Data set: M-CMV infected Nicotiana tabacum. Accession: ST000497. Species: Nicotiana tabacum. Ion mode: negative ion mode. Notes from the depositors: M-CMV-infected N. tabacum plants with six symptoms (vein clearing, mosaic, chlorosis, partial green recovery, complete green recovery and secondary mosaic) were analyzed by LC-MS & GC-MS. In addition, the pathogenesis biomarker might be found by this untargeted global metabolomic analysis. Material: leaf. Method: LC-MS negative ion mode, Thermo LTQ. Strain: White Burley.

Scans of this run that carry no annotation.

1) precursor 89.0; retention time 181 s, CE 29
mass/charge|RA
87.7|13.5
88.7|100.0

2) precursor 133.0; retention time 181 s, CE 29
mass/charge|RA
88.8|1.2
114.9|5.0
132.8|100.0

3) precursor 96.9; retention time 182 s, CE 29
mass/charge|RA
52.7|3.1
96.7|100.0

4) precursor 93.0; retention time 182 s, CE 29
mass/charge|RA
60.9|0.1
72.9|0.7
92.7|100.0

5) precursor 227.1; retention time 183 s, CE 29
mass/charge|RA
209.0|100.0

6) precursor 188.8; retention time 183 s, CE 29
mass/charge|RA
144.8|100.0

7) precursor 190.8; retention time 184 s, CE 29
mass/charge|RA
144.9|3.8
145.9|13.4
146.7|100.0
176.0|2.7

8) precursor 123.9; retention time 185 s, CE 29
mass/charge|RA
61.7|100.0
79.1|18.6
79.7|73.8
91.9|4.0
92.7|3.8
103.8|3.5
104.9|11.7
105.9|2.3
123.8|31.6

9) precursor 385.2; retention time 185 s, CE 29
mass/charge|RA
112.8|2.2
142.9|4.2
153.0|87.2
158.9|3.9
160.9|43.2
179.0|4.8
205.0|99.0
223.1|100.0

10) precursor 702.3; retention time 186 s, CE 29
mass/charge|RA
487.4|30.5
517.4|2.8
519.4|26.9
520.4|3.1
582.5|3.6
608.4|3.9
626.4|100.0
627.4|8.1
640.4|3.3
652.4|2.9
658.4|4.3
670.3|86.1
671.3|13.3
684.3|34.9
685.3|4.2

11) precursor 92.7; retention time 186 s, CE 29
mass/charge|RA
72.9|0.2
92.7|100.0

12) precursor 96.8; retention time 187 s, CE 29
mass/charge|RA
52.7|2.3
96.7|100.0
